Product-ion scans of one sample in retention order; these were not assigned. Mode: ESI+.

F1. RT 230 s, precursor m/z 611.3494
70.072  144
169.138  170
197.132  276
201.128  123
217.138  93
245.117  1000
246.121  130
296.201  288
342.184  194
395.268  149
455.268  175
492.321  93
583.326  203
584.329  92

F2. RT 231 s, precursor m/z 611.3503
70.072  131
120.086  93
169.138  172
197.132  306
245.117  1000
246.120  153
296.200  314
342.184  203
395.268  167
427.273  85
455.268  182
492.322  93
583.326  203
584.329  74

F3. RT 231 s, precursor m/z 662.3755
70.072  140
197.133  122
199.112  101
229.158  132
244.133  141
245.117  1000
246.121  109
296.201  84
298.180  206
342.185  134
397.248  254
455.268  112
496.315  224
583.326  189

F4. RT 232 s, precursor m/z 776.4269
70.072  118
183.153  125
215.143  111
229.159  298
230.117  254
244.133  161
245.117  1000
246.119  115
296.200  168
331.165  121
455.267  112
583.326  295
584.329  131
725.419  160

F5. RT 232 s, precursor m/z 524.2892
70.071  487
86.103  276
110.076  371
155.065  311
169.080  419
181.102  370
183.154  288
215.143  1000
225.142  432
229.159  699
282.162  811
310.158  1000
395.233  589
411.205  379

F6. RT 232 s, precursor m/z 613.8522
70.072  142
120.086  119
169.138  180
197.132  320
229.158  97
245.117  1000
246.120  118
296.201  311
342.185  218
395.269  162
455.267  177
492.321  85
583.326  222
584.326  92

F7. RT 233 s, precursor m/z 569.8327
70.072  367
86.102  286
120.086  335
171.153  312
185.169  444
213.163  341
217.136  293
227.107  317
229.158  656
245.119  1000
342.184  553
358.205  255
427.273  250
455.268  473

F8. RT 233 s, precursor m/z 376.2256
91.060  99
106.070  311
118.070  149
145.107  33
174.132  1000
175.136  157
217.137  310
231.153  254
232.153  44
259.147  60
260.150  33
263.143  535
264.146  106
376.231  52

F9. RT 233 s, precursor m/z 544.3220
70.072  403
110.076  561
116.075  750
127.091  700
155.086  1000
183.154  487
211.148  353
217.138  252
229.158  785
251.153  303
279.150  280
348.207  391
392.231  257
461.290  391

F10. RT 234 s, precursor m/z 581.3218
70.071  384
86.102  186
110.076  204
116.075  390
183.154  480
211.147  362
217.138  195
223.159  172
226.122  197
229.157  1000
230.118  217
245.119  239
251.153  179
284.127  190

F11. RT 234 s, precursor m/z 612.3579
120.086  222
171.154  820
199.112  440
199.148  1000
217.138  237
227.107  531
229.122  243
245.129  364
342.184  464
344.185  778
455.268  465
472.295  212
583.327  635
584.330  279

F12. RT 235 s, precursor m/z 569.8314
70.072  540
86.103  316
171.154  295
185.169  495
199.114  349
213.164  305
217.139  480
227.107  378
229.158  1000
245.121  748
342.184  607
358.207  354
455.268  683
472.292  277

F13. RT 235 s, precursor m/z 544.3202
70.071  405
86.102  245
110.077  688
116.076  759
120.085  280
127.091  690
155.086  1000
183.153  396
211.147  386
229.158  738
251.155  323
279.150  386
348.206  369
392.233  347

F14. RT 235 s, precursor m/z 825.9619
199.112  183
227.107  344
230.118  289
296.200  248
331.164  197
344.185  1000
345.188  179
455.267  168
583.326  484
584.330  174
626.353  176
707.411  208
725.421  432
726.424  199

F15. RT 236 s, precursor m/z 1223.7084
342.184  125
344.186  120
455.267  145
472.242  123
583.325  479
584.331  159
752.473  182
880.531  603
881.535  288
926.502  993
927.504  464
928.505  139
1025.567  105
1223.707  1000

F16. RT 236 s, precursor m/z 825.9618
199.112  203
227.106  385
230.118  312
296.200  268
331.164  216
344.185  1000
345.188  200
455.267  189
583.326  506
584.329  195
626.353  191
707.411  183
725.421  414
726.423  171

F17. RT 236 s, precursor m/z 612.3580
70.072  339
120.085  291
171.154  799
199.112  391
199.148  1000
227.106  523
229.122  257
229.159  295
245.126  480
342.183  483
344.185  842
455.268  462
583.326  596
584.328  277

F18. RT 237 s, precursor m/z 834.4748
227.106  332
229.158  206
230.118  359
244.133  326
245.119  325
296.200  202
331.164  210
344.185  1000
345.188  171
455.268  161
583.325  455
584.329  178
626.353  162
725.421  371

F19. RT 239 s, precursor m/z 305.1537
130.071  680
132.050  1000
133.053  136
146.064  144
157.082  433
158.065  985
159.068  103
173.077  162
174.060  157
175.089  253
186.132  113
200.109  96
219.081  511
243.152  126

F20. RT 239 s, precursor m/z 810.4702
183.154  54
186.128  84
200.144  84
211.148  55
229.159  143
245.119  47
263.143  420
264.144  55
284.127  46
344.186  48
360.195  1000
361.198  205
638.353  78
701.396  45

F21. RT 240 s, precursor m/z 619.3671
185.170  245
199.113  163
213.164  308
227.107  224
229.159  163
342.185  187
344.185  352
455.268  169
455.991  182
475.994  188
477.992  358
540.008  1000
558.021  304
583.326  278

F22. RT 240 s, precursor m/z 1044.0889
245.117  1000
246.121  116
342.185  86
355.165  77
373.174  76
455.269  106
583.326  390
584.330  123
638.353  72
827.433  436
828.437  183
865.480  70
1032.613  107
1033.616  57

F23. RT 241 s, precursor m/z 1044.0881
245.117  1000
246.120  107
342.185  87
355.164  73
373.175  70
455.268  104
472.295  60
583.326  377
584.330  122
638.354  78
827.432  420
828.435  179
865.481  64
1032.613  102

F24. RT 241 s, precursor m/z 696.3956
70.072  111
120.085  135
200.144  494
217.138  105
228.137  165
229.157  129
245.117  1000
246.119  108
342.184  237
409.248  131
455.268  250
583.326  362
584.329  113
638.353  170

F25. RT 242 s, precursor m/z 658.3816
70.071  249
120.085  154
169.139  153
197.133  166
211.147  130
217.137  200
227.107  175
229.159  144
245.118  1000
296.200  186
342.183  256
344.185  243
455.269  222
583.326  392

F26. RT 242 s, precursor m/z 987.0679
229.158  70
245.117  1000
246.121  118
342.185  109
355.164  71
373.175  65
455.268  82
472.295  66
555.330  41
583.326  316
584.329  106
751.438  57
827.431  223
828.437  111

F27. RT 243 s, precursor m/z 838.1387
197.133  72
226.123  89
229.158  72
245.117  1000
246.121  124
340.164  128
342.183  144
453.248  146
455.267  138
583.326  375
584.328  132
638.352  106
653.364  177
827.433  156

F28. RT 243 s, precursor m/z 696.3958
70.072  180
120.086  116
200.143  514
217.137  154
228.137  122
229.159  242
245.117  1000
246.120  142
342.186  226
427.274  118
455.266  260
583.327  385
584.329  154
638.355  176

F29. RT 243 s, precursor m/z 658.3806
70.072  285
120.086  180
197.133  137
211.149  113
217.138  243
227.106  146
229.158  175
245.117  1000
296.198  134
342.184  301
344.186  185
427.274  108
455.266  225
583.326  283

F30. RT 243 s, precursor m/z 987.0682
229.157  80
245.117  1000
246.120  114
342.184  101
344.186  65
355.164  70
373.175  67
455.267  121
472.295  63
583.324  351
584.330  115
751.437  70
827.432  247
828.436  107

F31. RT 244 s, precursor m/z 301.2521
84.087  1000
85.087  52
85.105  56
95.089  85
129.107  302
130.091  789
147.116  307
154.163  48
155.146  59
172.170  47
200.168  89
301.251  134

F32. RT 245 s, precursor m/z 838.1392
229.159  175
245.117  1000
246.119  106
340.165  114
342.184  161
344.185  178
453.248  129
455.267  133
583.327  367
584.327  125
638.353  109
653.367  133
821.419  177
827.432  122

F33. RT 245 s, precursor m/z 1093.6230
199.112  61
227.107  176
344.185  1000
345.188  162
455.268  73
472.243  90
583.326  286
584.329  89
638.352  63
865.481  74
926.501  469
927.504  209
928.504  62
1032.610  95

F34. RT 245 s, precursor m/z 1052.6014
229.157  92
245.116  1000
246.120  107
342.184  125
344.186  150
355.162  72
373.176  94
455.267  136
472.293  71
583.326  571
584.330  186
827.433  432
828.434  181
1032.618  80

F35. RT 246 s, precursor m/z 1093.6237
199.112  62
227.106  203
342.184  64
344.184  1000
345.187  154
455.267  84
472.243  82
583.326  294
584.329  96
638.353  81
865.479  68
926.501  450
927.503  208
1032.612  97

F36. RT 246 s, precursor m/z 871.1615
199.112  159
227.106  287
229.122  97
340.164  193
342.185  145
344.184  1000
345.188  169
453.247  242
455.266  177
583.325  488
584.328  181
638.353  159
653.363  306
654.367  113

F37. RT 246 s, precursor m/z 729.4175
70.071  205
199.112  371
200.143  880
227.107  472
228.139  244
229.121  230
245.129  261
342.184  342
344.184  1000
455.268  401
472.295  202
583.325  754
584.328  260
638.353  357

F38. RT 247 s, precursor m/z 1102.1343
227.106  166
245.117  54
344.184  1000
345.187  164
455.267  67
472.242  92
583.326  269
584.328  81
638.351  63
865.479  64
926.500  450
927.504  216
928.508  60
1032.611  79

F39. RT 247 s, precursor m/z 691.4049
70.072  413
183.154  345
199.111  452
211.146  272
217.137  267
227.106  478
229.121  264
229.159  471
245.124  304
342.183  651
344.184  879
455.268  440
583.327  1000
584.332  314

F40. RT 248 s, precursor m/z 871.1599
199.112  168
226.122  123
227.107  344
296.200  109
340.165  209
342.184  164
344.185  1000
345.188  194
453.248  243
455.268  181
583.325  526
584.329  172
638.353  165
653.363  319

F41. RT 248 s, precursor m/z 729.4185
199.112  359
200.144  764
227.107  534
228.139  262
229.123  303
229.158  463
245.129  293
342.184  453
344.185  1000
427.274  269
455.267  386
583.327  753
584.330  251
638.352  343

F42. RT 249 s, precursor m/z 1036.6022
199.112  76
227.106  194
229.122  51
247.133  53
342.185  68
344.185  1000
345.189  150
455.267  84
472.243  85
583.326  280
584.329  77
751.437  63
926.501  273
927.504  140

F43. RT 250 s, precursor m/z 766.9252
169.138  357
227.107  348
310.143  369
344.185  886
381.216  497
409.211  1000
410.213  247
455.267  282
480.285  225
508.279  828
509.282  243
583.326  716
584.330  282
607.347  233

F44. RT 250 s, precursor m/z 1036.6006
199.112  75
227.107  219
229.122  55
342.185  78
344.185  1000
345.188  185
455.266  92
472.244  78
472.293  56
583.326  286
584.330  97
751.437  71
926.501  297
927.505  130

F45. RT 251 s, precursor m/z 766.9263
169.138  402
227.106  329
310.143  370
342.184  247
344.185  774
381.216  537
409.211  1000
410.214  217
455.268  291
480.285  215
508.279  711
509.283  197
583.326  682
584.329  277

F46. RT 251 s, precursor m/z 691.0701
70.073  397
183.153  508
199.112  400
211.147  422
227.107  404
229.159  1000
244.133  382
245.127  544
250.123  421
326.212  320
342.186  367
344.184  527
455.272  328
583.324  601

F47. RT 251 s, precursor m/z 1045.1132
227.106  191
229.159  65
245.117  372
342.185  100
344.185  1000
345.188  147
455.268  114
472.242  87
583.326  386
584.329  132
638.353  76
827.431  144
926.499  274
927.505  137

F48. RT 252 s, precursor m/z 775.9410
169.138  336
199.112  258
227.106  384
229.159  308
245.118  387
296.107  245
310.143  288
324.100  336
344.184  1000
381.218  489
409.211  852
455.268  255
508.279  635
583.326  690

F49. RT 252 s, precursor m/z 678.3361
70.072  116
116.075  193
183.153  553
211.149  448
227.106  131
229.159  516
244.132  240
245.122  140
258.067  117
325.143  1000
326.145  112
326.212  276
353.138  460
354.140  131

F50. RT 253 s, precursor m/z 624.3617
229.158  67
283.132  24
393.972  24
455.990  23
475.995  27
477.991  47
540.008  115
558.019  44
622.030  1000

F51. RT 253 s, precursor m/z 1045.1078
227.107  162
229.159  102
245.117  494
342.185  116
344.185  1000
345.187  135
455.268  120
472.245  84
583.325  420
584.329  164
827.432  164
828.442  90
926.504  282
927.501  104

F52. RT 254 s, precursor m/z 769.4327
169.139  298
211.148  231
227.107  374
229.158  465
245.118  1000
310.142  239
342.182  235
344.186  785
381.217  251
409.212  712
455.264  262
508.280  420
583.326  741
584.333  232

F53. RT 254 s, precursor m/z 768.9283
169.137  378
183.154  315
227.105  414
229.159  826
245.118  1000
310.144  321
342.180  279
344.185  942
381.219  361
409.210  969
455.270  375
508.278  518
583.325  783
584.329  443

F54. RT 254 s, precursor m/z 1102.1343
227.106  170
229.158  79
245.118  128
342.186  66
344.185  1000
345.186  151
455.267  71
472.243  77
583.327  312
584.328  112
638.353  74
926.501  324
927.503  148
1032.609  80

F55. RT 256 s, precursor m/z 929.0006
199.111  120
227.105  298
229.157  512
230.119  163
244.133  132
245.120  230
326.210  391
342.186  123
344.185  1000
345.184  183
439.294  107
455.266  111
583.326  310
926.500  124

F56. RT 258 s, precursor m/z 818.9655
183.154  141
199.113  158
211.148  156
227.106  364
229.122  138
229.158  287
245.120  153
310.218  172
344.185  1000
345.189  224
455.269  157
583.324  332
710.426  330
711.426  108

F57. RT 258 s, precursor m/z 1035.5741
229.157  145
245.116  1000
246.120  124
342.182  113
344.184  372
455.266  130
583.326  450
584.325  160
638.350  206
827.434  349
828.433  151
926.498  130
1032.607  165
1033.614  111

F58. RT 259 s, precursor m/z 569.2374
84.088  52
116.075  48
212.089  64
213.070  90
226.122  82
229.158  131
230.116  150
266.130  256
294.126  91
296.106  1000
297.109  141
324.100  461
325.107  91
453.140  68

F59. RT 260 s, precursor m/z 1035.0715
227.105  118
229.159  231
245.116  1000
342.184  113
344.185  537
455.267  113
583.324  447
584.329  174
638.354  175
827.430  292
828.430  167
926.506  114
927.501  117
1032.610  165

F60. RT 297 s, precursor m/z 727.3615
116.075  116
183.154  400
184.156  80
211.149  374
212.150  57
229.157  110
307.087  99
326.211  238
327.214  80
374.165  1000
375.169  242
402.158  353
403.161  162
499.212  102

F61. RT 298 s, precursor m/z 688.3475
116.076  112
183.154  787
184.158  96
211.149  756
212.151  105
229.158  186
268.075  340
269.080  102
326.210  338
335.154  1000
336.156  180
363.149  570
364.152  148
460.202  220

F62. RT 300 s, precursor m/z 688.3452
116.076  304
183.153  808
184.149  68
211.148  540
229.158  295
250.067  80
268.074  316
326.213  163
335.154  1000
336.157  286
363.149  724
364.154  128
460.199  195
461.211  65

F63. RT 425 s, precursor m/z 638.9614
99.085  271
117.095  1000
175.137  529
233.178  280
255.158  234

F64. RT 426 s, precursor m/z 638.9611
117.096  1000
175.138  555
233.175  356
283.265  206
371.243  256

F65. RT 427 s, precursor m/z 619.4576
331.957  70
351.964  87
373.966  52
393.973  155
413.981  109
415.976  148
455.991  191
457.988  56
475.997  222
477.991  395
478.995  51
540.008  1000
541.009  99
558.021  332

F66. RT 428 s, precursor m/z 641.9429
117.095  156
175.137  79
488.334  52
563.367  54
640.418  75
641.942  1000

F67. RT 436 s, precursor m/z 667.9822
117.095  1000
118.100  185
173.123  164
175.136  665
212.106  173
229.161  212
233.180  472
291.220  274
389.251  229
545.383  179

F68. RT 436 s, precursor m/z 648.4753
175.136  285
244.134  412
347.183  557
441.298  1000

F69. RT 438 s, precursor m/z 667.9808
59.055  225
99.085  295
115.080  353
117.097  1000
175.137  763
233.179  382
291.219  263
371.243  321
447.296  220
552.329  332

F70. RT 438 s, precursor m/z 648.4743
117.094  636
147.123  472
157.129  264
175.138  580
244.134  549
347.178  937
385.232  267
441.295  1000
442.297  302

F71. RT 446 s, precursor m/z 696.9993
99.084  206
117.095  1000
157.107  202
175.136  636
233.178  492
291.219  344
487.329  243

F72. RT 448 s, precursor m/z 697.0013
117.096  1000
118.097  176
157.103  192
175.138  698
233.176  306
244.170  133
255.163  166
313.205  125
371.242  172
389.254  151
447.293  199
487.330  117
505.340  150
679.468  148

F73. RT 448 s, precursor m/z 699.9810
81.036  22
117.097  112
157.106  20
175.138  62
186.125  23
233.179  52
331.215  25
389.253  41
487.323  26
505.340  23
545.359  25
563.373  23
698.467  70
699.981  1000

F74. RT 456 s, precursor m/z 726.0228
99.088  130
117.096  1000
157.126  160
175.138  750
186.128  344
233.176  548
291.219  239
331.214  142
371.251  145
389.247  118
429.288  144
487.326  158
685.430  271

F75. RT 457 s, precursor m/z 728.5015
81.039  14
99.087  20
117.096  103
157.109  18
175.137  96
186.127  18
233.179  28
313.198  29
331.211  16
389.246  18
429.286  28
679.463  17
685.444  25
728.498  1000

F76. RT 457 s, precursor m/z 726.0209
81.039  103
87.049  108
115.080  156
117.095  1000
157.107  106
175.136  792
176.142  118
186.131  215
233.179  488
291.215  153
371.245  123
389.252  109
429.283  129
685.451  174

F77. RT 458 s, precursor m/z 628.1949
223.067  569
224.068  133
225.046  272
281.053  126
285.012  337
299.063  494
300.064  135
355.071  1000
356.072  427
357.069  218
359.029  244
360.032  102
371.103  177
429.089  116

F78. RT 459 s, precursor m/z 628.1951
73.053  92
223.067  554
224.068  129
225.046  315
281.053  122
285.012  383
286.013  96
299.064  493
300.065  148
355.072  1000
356.073  399
357.070  180
359.029  262
371.103  209

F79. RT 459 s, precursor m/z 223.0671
191.006  386
194.994  96
207.035  316
209.015  1000
210.015  197

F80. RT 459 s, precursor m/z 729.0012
117.097  98
175.138  78
186.127  37
215.150  24
233.178  44
331.213  25
371.238  25
389.252  34
505.332  26
563.380  25
685.433  31
686.436  34
727.494  144
729.001  1000

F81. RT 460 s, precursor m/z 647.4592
147.121  39
189.160  48
291.116  79
347.179  129
348.182  43
385.231  31
403.244  31
441.294  186
442.299  80
591.399  39
647.459  1000

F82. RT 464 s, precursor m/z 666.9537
87.049  1000
117.096  291
439.211  113
495.262  156
551.334  115
646.434  197
646.941  118
647.439  100
663.458  188
665.434  145

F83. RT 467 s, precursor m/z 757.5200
99.085  30
117.095  77
175.136  70
186.126  24
215.151  18
233.178  35
234.181  17
255.158  17
291.225  16
313.197  16
331.216  16
344.183  29
389.253  27
757.521  1000

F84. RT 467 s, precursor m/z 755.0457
99.085  190
117.095  1000
175.136  780
186.129  391
215.148  143
233.178  596
255.161  151
291.218  364
344.189  156
487.326  140
588.298  153
710.388  562
711.376  881
712.378  540

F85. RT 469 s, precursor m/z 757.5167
117.096  115
157.106  26
175.136  101
186.129  40
215.147  19
233.178  71
291.218  20
313.202  30
344.184  24
371.246  22
389.253  31
621.422  24
737.499  19
757.520  1000

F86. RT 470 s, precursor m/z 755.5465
117.095  1000
157.108  156
175.138  826
186.128  361
233.177  504
291.219  206
313.207  175
331.211  164
371.243  198
447.299  191
563.372  223
711.373  708
712.380  281
737.498  175

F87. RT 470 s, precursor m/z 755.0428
99.083  142
115.082  169
117.095  592
175.136  597
186.129  261
233.178  234
255.160  142
291.223  238
344.187  173
389.249  342
447.296  121
710.385  482
711.382  1000
712.377  331

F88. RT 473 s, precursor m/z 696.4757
87.049  1000
203.129  525
675.449  351
693.453  214

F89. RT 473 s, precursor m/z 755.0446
115.080  256
117.093  368
175.138  208
233.176  111
344.180  119
447.307  109
710.387  526
711.381  1000
712.388  509
737.506  103

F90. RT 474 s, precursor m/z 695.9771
87.050  1000
693.452  369

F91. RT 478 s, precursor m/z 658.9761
157.124  1000
245.112  546
371.243  361

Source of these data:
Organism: Staphylococcus aureus
Instrument: maXis
Preparation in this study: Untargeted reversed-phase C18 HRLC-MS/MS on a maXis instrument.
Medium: RPMI
Method: RP-C18 untargeted LC-MS/MS, maXis
Dataset: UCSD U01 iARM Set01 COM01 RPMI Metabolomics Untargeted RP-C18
